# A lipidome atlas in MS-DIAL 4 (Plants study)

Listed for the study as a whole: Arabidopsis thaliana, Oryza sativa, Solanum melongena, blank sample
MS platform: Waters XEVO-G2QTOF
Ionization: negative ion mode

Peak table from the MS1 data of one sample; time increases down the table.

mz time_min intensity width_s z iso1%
951.545 5.60 1.4e3 6 1 62
989.508 5.60 1.3e3 7 1 58
180.840 5.60 9.9e2 33 - -
1051.513 5.61 5.0e3 5 1 81
954.524 5.61 3.3e3 5 1 63
927.505 5.61 1.9e3 6 1 71
975.559 5.61 1.7e3 6 - -
1006.526 5.61 1.0e3 6 1 98
884.679 5.65 2.4e3 10 1 53
874.647 5.65 1.2e3 8 1 41
684.618 5.66 1.2e3 5 1 49
855.637 5.69 3.5e3 4 1 49
714.625 5.69 1.2e3 4 1 38
881.651 5.70 1.2e4 6 1 57
912.678 5.70 1.2e3 8 - -
872.621 5.70 9.3e2 7 - -
726.626 5.72 6.2e4 8 1 50
680.620 5.72 6.2e3 8 1 55
843.624 5.72 2.1e3 9 1 53
795.620 5.72 1.4e3 8 - -
741.647 5.72 8.5e2 7 - -
769.632 5.72 8.4e2 10 - -
840.603 5.76 1.8e4 8 1 60
743.615 5.76 1.3e4 8 1 46
716.597 5.76 1.1e4 8 1 48
764.651 5.76 3.8e3 8 - -
765.650 5.76 3.0e3 8 - -
824.619 5.76 2.9e3 9 1 51
778.586 5.76 2.2e3 8 1 32
766.633 5.76 2.1e3 6 1 32
976.739 5.76 1.7e3 7 - -
696.604 5.76 1.3e3 9 - -
841.602 5.79 7.0e3 11 1 58
900.670 5.79 1.4e3 12 - -
812.617 5.81 4.0e3 9 1 54
1030.683 5.81 1.6e3 7 - -
1002.748 5.81 8.8e2 5 1 49
916.710 5.83 7.9e3 6 1 62
906.680 5.83 3.6e3 6 1 52
933.703 5.83 1.7e3 8 1 68
